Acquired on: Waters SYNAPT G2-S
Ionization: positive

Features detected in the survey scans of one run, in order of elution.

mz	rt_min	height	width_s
457.234	11.18	3.6e3	5
149.023	11.20	5.5e3	6
441.296	11.20	1.4e3	12
811.664	11.23	1.0e3	9
323.255	11.25	2.0e3	4
184.886	11.25	8.7e2	7
483.308	11.27	2.0e3	8
117.960	11.27	1.0e3	9
568.314	11.28	4.7e3	4
833.647	11.28	1.0e3	7
649.448	11.30	1.6e3	11
529.314	11.32	1.8e3	5
465.291	11.32	1.5e3	14
329.172	11.32	1.4e3	10
156.042	11.32	1.4e3	72
551.328	11.32	1.1e3	7
507.301	11.34	2.7e3	6
605.422	11.34	1.5e3	13
561.397	11.35	1.0e3	15
485.289	11.37	5.8e3	5
635.434	11.37	3.2e3	5
903.563	11.37	2.9e3	7
679.459	11.37	2.7e3	5
460.799	11.37	1.6e3	6
786.596	11.37	1.2e3	7
809.647	11.37	7.4e2	5
463.276	11.39	8.4e3	5
431.220	11.39	2.3e3	46
279.231	11.39	1.3e3	13
859.537	11.40	7.0e3	5
441.765	11.40	5.1e3	5
319.224	11.40	4.7e3	7
854.582	11.40	1.6e3	5
431.278	11.40	1.0e3	15
357.086	11.40	9.2e2	5
465.171	11.40	8.8e2	37
810.557	11.42	2.9e3	5
831.485	11.42	1.8e3	4
781.616	11.42	1.2e3	78
875.513	11.42	1.0e3	6
406.171	11.42	8.9e2	37
766.530	11.44	4.4e3	8
787.459	11.44	3.6e3	6
749.504	11.44	1.8e3	4
409.265	11.44	1.1e3	15
768.563	11.44	7.7e2	6
722.503	11.46	7.6e3	5
743.432	11.46	5.0e3	6
705.476	11.46	2.5e3	8
375.224	11.46	2.5e3	5
467.312	11.46	2.3e3	6
795.548	11.46	1.1e3	10
341.266	11.46	8.1e2	7
699.406	11.47	7.3e3	6
139.988	11.47	5.4e3	240
327.250	11.47	4.3e3	7
283.224	11.47	4.2e3	5
661.451	11.47	4.1e3	6
751.516	11.47	1.6e3	13
706.501	11.47	1.1e3	5
617.426	11.50	5.7e3	6
707.491	11.50	3.6e3	14
835.601	11.50	9.0e2	14
370.354	11.50	7.0e2	17
573.398	11.52	5.8e3	6
785.651	11.52	1.3e3	22
522.284	11.52	8.7e2	7
544.373	11.54	6.8e3	4
532.371	11.54	5.2e3	4
529.372	11.54	4.0e3	5
568.352	11.54	2.7e3	4
265.252	11.54	2.2e3	4
548.346	11.54	2.1e3	4
546.399	11.55	7.2e3	5
653.368	11.55	3.1e3	5
441.307	11.55	2.2e3	4
387.251	11.55	1.5e3	15
370.334	11.55	7.2e2	11
663.464	11.57	5.7e3	13
485.346	11.57	3.0e3	5
502.374	11.57	3.0e3	5
523.302	11.57	1.7e3	6
113.964	11.57	1.4e3	93
375.250	11.59	6.1e3	6
331.224	11.59	2.0e3	6
727.571	11.59	1.4e3	43
787.666	11.59	8.0e2	11
687.213	11.60	7.8e2	28
619.439	11.62	8.2e3	11
807.634	11.62	1.6e3	27
345.239	11.62	1.5e3	4
614.483	11.62	1.3e3	13
644.352	11.64	1.2e3	5
438.286	11.64	1.1e3	11
460.300	11.64	1.0e3	11
483.307	11.66	1.5e3	7
833.650	11.66	1.1e3	73
449.233	11.66	5.5e2	6
575.412	11.67	6.8e3	10
622.339	11.67	1.9e3	6
